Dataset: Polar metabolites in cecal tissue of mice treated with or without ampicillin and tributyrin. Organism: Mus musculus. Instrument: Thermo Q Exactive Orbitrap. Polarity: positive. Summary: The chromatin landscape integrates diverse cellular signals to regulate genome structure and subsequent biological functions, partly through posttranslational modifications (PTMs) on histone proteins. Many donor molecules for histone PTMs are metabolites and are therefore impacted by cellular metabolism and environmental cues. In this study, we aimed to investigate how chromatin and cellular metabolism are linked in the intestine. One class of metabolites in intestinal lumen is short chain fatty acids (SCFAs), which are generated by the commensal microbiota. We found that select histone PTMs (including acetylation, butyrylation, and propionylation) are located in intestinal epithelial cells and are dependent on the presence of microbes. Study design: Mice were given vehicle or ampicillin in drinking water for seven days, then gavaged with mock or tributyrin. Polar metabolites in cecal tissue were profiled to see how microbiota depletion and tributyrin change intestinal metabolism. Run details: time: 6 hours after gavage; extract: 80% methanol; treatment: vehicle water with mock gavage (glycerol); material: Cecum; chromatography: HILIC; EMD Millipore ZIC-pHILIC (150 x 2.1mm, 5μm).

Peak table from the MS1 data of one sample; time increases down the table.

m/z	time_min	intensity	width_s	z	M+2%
80.049	4.79	1.6e5	11	-	-
194.104	4.79	1.5e5	7	-	-
288.289	4.79	1.3e5	12	-	-
227.128	4.79	1.1e5	9	-	-
79.041	4.79	1.1e5	7	-	-
220.100	4.79	1.1e5	7	-	-
337.237	4.79	1.0e5	11	-	-
368.279	4.79	1.0e5	7	-	-
240.102	4.79	1.0e5	7	-	-
327.217	4.79	1.0e5	11	-	-
295.227	4.79	1.0e5	11	-	-
394.295	4.79	9.3e4	9	-	-
260.149	4.79	7.6e4	9	-	-
271.154	4.79	7.6e4	11	-	-
132.011	4.79	7.4e4	11	-	-
213.148	4.79	6.7e4	11	-	-
478.329	4.79	6.7e5	7	-	-
800.603	4.79	6.6e5	9	-	-
508.340	4.79	6.3e5	9	1	-
534.295	4.79	4.4e5	9	-	-
650.389	4.79	3.1e5	11	-	-
651.301	4.79	2.3e5	11	-	-
578.339	4.79	1.9e5	7	-	-
487.340	4.79	1.4e5	14	-	-
303.228	4.82	5.4e5	9	1	-
303.170	4.82	3.3e5	9	1	-
160.097	4.82	3.2e5	16	-	-
344.279	4.82	2.6e5	7	-	-
350.163	4.82	2.3e5	9	-	-
230.175	4.82	1.9e5	9	-	-
161.092	4.82	1.9e5	7	-	-
157.097	4.82	1.6e5	11	-	-
222.092	4.82	1.6e5	9	-	-
150.058	4.82	1.6e5	7	-	-
148.097	4.82	1.4e5	14	-	-
212.164	4.82	1.3e5	9	-	-
305.186	4.82	1.3e5	7	-	-
304.158	4.82	1.3e5	11	-	-
302.196	4.82	1.2e5	11	-	-
416.337	4.82	1.2e5	9	-	-
299.091	4.82	1.2e5	7	-	-
154.086	4.82	1.1e5	11	-	-
232.100	4.82	9.1e4	9	-	-
181.097	4.82	9.0e4	9	-	-
172.108	4.82	8.9e4	7	-	-
293.211	4.82	8.3e4	14	-	-
200.074	4.82	8.0e4	7	-	-
81.070	4.82	7.8e4	14	-	-
257.132	4.82	7.8e4	7	-	-
246.134	4.82	7.4e4	12	-	-
335.221	4.82	7.4e4	12	-	-
255.065	4.82	6.9e4	16	-	-
251.164	4.82	6.4e4	9	-	-
550.277	4.82	7.6e5	7	1	-
452.277	4.82	7.1e5	9	1	-
440.336	4.82	6.8e5	7	-	-
442.352	4.82	6.8e5	9	1	-
874.614	4.82	6.7e5	9	1	-
444.368	4.82	6.5e5	9	1	-
536.335	4.82	6.2e5	11	-	-
462.267	4.82	6.2e5	11	-	-
468.368	4.82	6.2e5	9	1	-
858.620	4.82	5.8e5	7	-	-
473.326	4.82	5.4e5	14	-	-
514.283	4.82	5.1e5	9	-	-
446.259	4.82	4.9e5	5	-	-
610.373	4.82	4.6e5	9	1	-
694.464	4.82	4.4e5	9	1	-
452.313	4.82	4.4e5	9	-	-
531.310	4.82	4.1e5	11	-	-
538.350	4.82	4.0e5	9	1	-
856.605	4.82	3.7e5	7	-	-
631.431	4.82	3.5e5	9	-	-
870.583	4.82	3.4e5	7	-	-
515.316	4.82	3.1e5	9	-	-
494.361	4.82	3.0e5	12	-	-
489.321	4.82	2.7e5	9	-	-
490.285	4.82	2.5e5	7	-	-
484.282	4.82	2.5e5	5	-	-
587.286	4.82	2.3e5	9	-	-
506.324	4.82	1.6e5	7	-	-
507.365	4.82	1.3e5	14	-	-
771.608	4.82	1.3e5	80	-	-
469.330	4.82	1.2e5	9	-	-
375.289	4.84	5.1e5	9	1	-
231.207	4.84	4.5e5	7	1	-
339.268	4.84	3.0e5	9	1	-
147.076	4.84	3.0e5	9	-	-
330.264	4.84	2.9e5	9	1	-
251.114	4.84	2.8e5	9	-	-
332.331	4.84	2.5e5	9	1	-
373.273	4.84	2.3e5	14	1	-
258.243	4.84	2.1e5	9	-	-
180.102	4.84	1.9e5	49	-	-
316.248	4.84	1.6e5	7	-	-
309.206	4.84	1.5e5	9	-	-
362.253	4.84	1.3e5	12	-	-
392.315	4.84	1.2e5	7	-	-
314.232	4.84	1.1e5	9	-	-
355.263	4.84	1.1e5	12	-	-
353.232	4.84	1.1e5	27	-	-
169.097	4.84	1.1e5	11	-	-
212.059	4.84	1.1e5	7	-	-
311.221	4.84	9.4e4	11	-	-
318.300	4.84	9.4e4	11	-	-
195.138	4.84	8.7e4	12	-	-
342.264	4.84	8.5e4	9	-	-
206.129	4.84	6.9e4	7	-	-
206.085	4.84	6.7e4	18	-	-
95.085	4.84	6.5e4	22	-	-
329.232	4.84	6.4e4	12	-	-
440.314	4.85	7.6e5	9	-	-
468.345	4.85	6.5e5	9	1	-
638.402	4.85	5.4e5	9	1	-
552.329	4.85	4.2e5	9	-	-
652.418	4.85	3.2e5	11	-	-
621.303	4.85	2.6e5	9	-	-
563.265	4.85	2.5e5	18	1	-
680.448	4.85	2.2e5	7	-	-
816.599	4.85	2.0e5	18	-	-
476.275	4.85	1.9e5	9	-	-
753.446	4.85	1.8e5	7	-	-
460.281	4.85	1.5e5	7	-	-
535.321	4.85	1.5e5	9	-	-
457.330	4.85	1.5e5	9	-	-
452.337	4.85	1.4e5	12	-	-
843.634	4.85	1.4e5	9	-	-
766.536	4.85	1.4e5	63	-	-
636.389	4.85	1.2e5	9	-	-
841.576	4.85	1.2e5	16	-	-
228.269	4.87	5.9e5	53	1	-
182.049	4.87	5.5e5	9	-	-
127.086	4.87	2.8e5	9	-	-
170.092	4.87	1.7e5	14	-	-
304.300	4.87	1.5e5	16	1	-
293.186	4.87	8.8e4	11	-	-
140.071	4.87	8.8e4	18	-	-
388.305	4.87	7.0e4	7	-	-
284.331	4.87	6.6e4	13	-	-
799.570	4.88	5.7e5	33	1	-
788.544	4.88	5.3e5	14	1	-
814.554	4.88	2.5e5	16	-	-
839.560	4.88	2.2e5	11	-	-
589.302	4.88	2.2e5	14	-	-
575.503	4.88	1.3e5	18	-	-
680.414	4.88	1.2e5	9	-	-
647.508	4.88	8.0e4	7	-	-
813.682	4.88	7.9e4	83	-	-
580.359	4.88	7.3e4	7	-	-
204.069	4.90	1.5e5	14	-	-
186.058	4.90	1.1e5	14	-	-
196.076	4.90	7.0e4	13	-	-
567.368	4.91	5.6e5	7	-	-
801.583	4.91	4.2e5	14	1	9
840.573	4.91	2.2e5	16	-	-
795.607	4.91	1.5e5	85	-	-
582.343	4.91	1.2e5	13	-	-
635.389	4.91	1.1e5	11	-	-
628.537	4.91	1.0e5	29	-	-
762.528	4.91	8.5e4	14	-	-
728.557	4.91	8.4e4	67	-	-
775.602	4.91	7.2e4	73	-	-
248.114	4.93	5.2e5	13	1	-
127.050	4.93	3.8e5	11	-	-
326.125	4.93	3.1e5	9	-	-
125.071	4.93	2.7e5	23	-	-
216.159	4.93	2.5e5	14	1	-
198.149	4.93	2.3e5	14	-	-
325.129	4.93	8.6e4	7	-	-
563.405	4.94	2.5e5	18	1	-
506.347	4.94	1.3e5	16	-	-
770.567	4.94	8.9e4	80	1	-
731.541	4.94	8.7e4	81	-	-
126.055	4.96	4.2e5	11	-	-
204.123	4.96	2.1e5	18	-	-
187.096	4.96	1.8e5	16	-	-
149.071	4.96	7.5e4	9	-	-
220.118	4.96	7.0e4	18	-	-
584.359	4.97	1.3e5	11	1	-
534.380	4.97	7.2e4	9	-	-
109.032	4.99	1.7e5	11	-	-
235.119	4.99	1.3e5	15	-	-
202.107	4.99	9.5e4	24	-	-
169.086	4.99	6.7e4	18	-	-
773.587	5.00	1.0e5	83	-	-
818.608	5.00	8.0e4	33	-	-
288.217	5.02	2.2e5	22	-	-
176.092	5.02	1.2e5	26	-	-
95.060	5.02	1.0e5	29	-	-
637.304	5.03	1.5e5	76	1	-
116.070	5.06	7.9e5	20	-	-
291.170	5.06	1.2e5	24	-	-
475.325	5.06	7.0e4	7	-	-
118.122	5.09	1.8e5	219	-	-
288.192	5.09	7.1e4	22	-	-
106.086	5.12	2.6e5	15	-	-
338.342	5.12	1.7e5	85	-	-
140.082	5.15	1.0e5	31	-	-
211.133	5.15	7.4e4	81	-	-
655.335	5.15	1.0e5	90	-	-
149.082	5.18	1.3e5	31	-	-
838.629	5.18	1.4e5	110	-	-
772.619	5.18	1.2e5	81	-	-
599.371	5.18	9.2e4	27	-	-
198.087	5.21	1.8e5	18	1	-
98.071	5.21	6.6e4	254	-	-
754.537	5.21	6.9e4	81	-	-
598.368	5.24	4.2e5	27	-	-
743.577	5.24	1.1e5	74	-	-
774.540	5.24	7.9e4	83	-	-
804.552	5.24	6.5e4	69	-	-
577.384	5.27	1.8e5	36	-	-
764.557	5.27	7.2e4	76	-	-
510.341	5.30	3.1e5	35	-	-
794.604	5.30	2.7e5	76	-	-
745.592	5.30	1.6e5	85	-	-
763.593	5.30	1.2e5	87	-	-
747.607	5.30	1.1e5	71	-	-
242.113	5.33	9.5e4	33	-	-
102.055	5.33	7.1e4	29	-	-
796.618	5.33	9.5e4	87	-	-
830.575	5.37	4.0e5	26	1	-
751.546	5.37	1.4e5	92	-	-
820.319	5.37	1.2e5	24	-	-
511.345	5.37	9.7e4	35	-	-
749.530	5.40	1.3e5	62	-	-
633.305	5.40	1.3e5	36	-	-
822.316	5.40	1.2e5	22	1	51
578.387	5.40	7.4e4	40	-	-
329.232	5.42	2.6e5	15	1	-
311.221	5.42	1.2e5	20	1	-
792.589	5.43	1.8e5	69	-	-
346.259	5.45	2.6e5	15	1	-
407.279	5.45	1.8e5	40	-	-
353.247	5.45	1.4e5	38	1	-
72.996	5.45	8.6e4	42	-	-
764.521	5.46	9.3e4	55	-	-
821.322	5.46	6.4e4	15	-	-
389.268	5.48	1.8e5	51	1	-
280.175	5.48	1.8e5	20	-	-
111.055	5.48	1.1e5	130	-	-
227.128	5.48	7.4e4	27	-	-
735.571	5.49	1.1e5	94	-	-
663.453	5.49	7.6e4	117	1	-
776.556	5.49	7.4e4	85	-	-
151.061	5.51	4.1e5	16	1	-
245.138	5.51	3.1e5	20	1	-
212.059	5.51	2.3e5	29	1	-
142.097	5.51	9.0e4	20	-	-
263.149	5.51	9.0e4	18	-	-
833.592	5.52	1.9e5	51	-	-
774.598	5.52	1.3e5	89	-	-
753.561	5.52	1.0e5	80	-	-
815.565	5.55	3.4e5	51	-	-
468.248	5.55	2.2e5	59	-	-
790.620	5.55	7.6e4	98	-	-
470.264	5.58	1.5e5	33	-	-
450.269	5.58	1.3e5	16	-	-
623.317	5.58	1.1e5	25	1	-
722.510	5.58	9.4e4	87	1	-
811.667	5.58	8.1e4	74	-	-
601.334	5.61	7.8e5	24	1	-
584.327	5.61	3.2e5	25	1	-
603.292	5.61	2.7e5	25	-	-
814.626	5.61	7.6e4	71	-	-
621.303	5.64	2.3e5	25	1	-
469.294	5.64	1.4e5	20	-	-
747.571	5.64	1.2e5	78	-	-
190.053	5.66	8.3e4	31	-	-
604.295	5.67	1.0e5	24	-	-
598.306	5.67	6.4e4	20	-	-
202.053	5.69	1.2e5	29	-	-
235.118	5.69	7.1e4	25	-	-
581.308	5.70	2.1e5	20	1	-
599.319	5.70	1.9e5	22	1	-
603.340	5.70	6.6e4	25	-	-
274.201	5.72	3.2e5	24	1	-
405.263	5.72	7.0e4	33	-	-
579.292	5.73	2.4e5	16	1	-
597.304	5.73	2.0e5	22	-	-
217.155	5.75	1.3e5	18	-	-
199.108	5.75	7.7e4	72	-	-
358.207	5.75	6.9e4	22	-	-
524.298	5.76	4.2e5	25	1	-
633.356	5.76	1.5e5	20	1	-
230.102	5.78	2.0e5	31	-	-
166.086	5.78	9.2e4	94	-	-
573.303	5.79	6.3e5	20	1	6
362.253	5.81	1.6e5	18	1	-
185.092	5.81	9.4e4	29	-	-
839.633	5.85	8.1e4	96	-	-
619.362	5.85	7.4e4	16	-	-
624.353	5.85	7.3e4	25	1	-
184.133	5.87	1.0e5	18	-	-
202.144	5.87	9.5e4	18	-	-
497.304	5.88	4.4e5	18	1	-
482.347	5.88	3.5e5	18	1	-
515.315	5.88	2.3e5	20	-	-
536.325	5.88	7.2e4	18	-	-
196.076	5.90	2.4e5	20	-	-
206.085	5.90	1.4e5	16	-	-
538.280	5.91	2.9e5	20	-	-
816.566	5.91	1.8e5	47	-	-
550.277	5.91	8.1e4	27	-	-
522.282	5.91	7.2e4	27	-	-
218.085	5.93	6.3e5	34	-	-
145.097	5.93	1.6e5	29	-	-
128.070	5.93	1.4e5	43	-	-
222.092	5.93	9.6e4	32	-	-
554.254	5.94	2.3e5	23	1	-
583.352	5.94	1.6e5	18	1	-
488.141	5.94	8.3e4	76	-	-
726.540	5.94	8.2e4	94	-	-
546.309	5.94	6.6e4	40	-	-
275.142	5.96	2.3e5	14	1	-
284.081	5.96	6.3e4	36	-	-
581.336	5.97	1.6e5	18	1	-
539.284	5.97	9.2e4	23	-	-
113.034	5.99	6.7e5	18	1	-
97.065	5.99	3.9e5	34	1	-
162.058	5.99	1.3e5	20	-	-
219.088	5.99	6.5e4	34	-	-
206.048	6.02	1.5e5	20	-	-
319.165	6.02	1.1e5	21	1	-
186.112	6.02	1.0e5	36	-	-
237.123	6.02	7.9e4	21	-	-
555.321	6.03	2.0e5	16	1	-
440.300	6.03	9.6e4	66	-	-
248.132	6.05	1.9e5	11	1	-
274.183	6.05	1.3e5	16	1	-
329.232	6.05	9.5e4	21	-	-
346.259	6.05	8.3e4	21	-	-
617.331	6.06	3.4e5	21	1	14
509.335	6.06	1.6e5	16	-	-
616.318	6.06	1.2e5	21	-	-
457.233	6.06	1.0e5	12	-	-
469.113	6.06	7.9e4	9	-	-
802.553	6.06	6.8e4	32	-	-
126.034	6.08	1.5e5	29	-	-
240.123	6.08	7.8e4	30	-	-
539.345	6.09	1.2e5	18	-	-
174.022	6.11	1.7e5	20	-	-
210.135	6.11	1.5e5	21	-	-
184.097	6.11	1.1e5	25	-	-
243.134	6.11	1.1e5	25	-	-
178.107	6.11	9.9e4	21	-	-
615.315	6.12	3.0e5	20	-	-
631.289	6.12	1.0e5	25	-	-
478.262	6.12	6.8e4	52	-	-
166.063	6.14	8.5e4	9	-	-
600.374	6.15	1.2e5	16	1	-
801.551	6.15	1.2e5	32	-	-
251.103	6.17	1.8e5	18	-	-
211.108	6.17	1.1e5	50	-	-
128.107	6.17	8.7e4	14	-	-
176.128	6.17	8.1e4	27	-	-
200.055	6.17	6.5e4	23	-	-
76.039	6.17	6.4e4	103	-	-
646.336	6.18	1.3e5	27	1	-
310.147	6.20	3.4e5	23	1	-
314.181	6.20	2.7e5	12	-	-
72.997	6.20	2.4e5	9	-	-
74.060	6.20	1.4e5	16	-	-
174.112	6.20	1.3e5	25	-	-
151.110	6.20	1.2e5	9	-	-
247.129	6.20	1.0e5	41	-	-
158.098	6.20	9.8e4	9	-	-
266.284	6.20	9.5e4	66	-	-
236.113	6.20	8.6e4	20	-	-
295.165	6.20	7.0e4	25	-	-
240.087	6.20	6.8e4	32	-	-
193.122	6.20	6.7e4	43	-	-
555.308	6.21	1.7e5	14	-	-
584.397	6.21	1.2e5	11	1	-
623.344	6.21	7.2e4	32	-	-
519.310	6.21	7.1e4	12	-	-
128.082	6.23	1.3e5	12	-	-
85.028	6.23	8.8e4	11	-	-
190.050	6.23	8.2e4	29	-	-
352.152	6.23	7.8e4	37	-	-
300.121	6.23	7.3e4	14	-	-
253.118	6.23	7.1e4	12	-	-
585.271	6.24	2.4e5	27	1	-
626.371	6.24	2.3e5	32	-	-
614.301	6.24	7.0e4	14	-	-
210.087	6.26	9.0e4	48	-	-
632.321	6.27	2.2e5	29	1	-
496.273	6.27	1.6e5	25	1	-
590.305	6.27	1.5e5	68	-	-
584.373	6.27	6.7e4	21	-	-
556.313	6.27	6.4e4	7	-	-
258.170	6.29	8.4e4	23	-	-
627.374	6.30	9.4e4	34	-	-
531.310	6.30	7.6e4	29	-	-
553.294	6.33	3.0e5	18	1	-
549.320	6.33	1.6e5	36	-	-
484.363	6.33	9.8e4	27	1	-
648.429	6.33	7.2e4	36	-	-
194.081	6.35	9.3e4	20	-	-
840.567	6.36	2.2e5	30	-	-
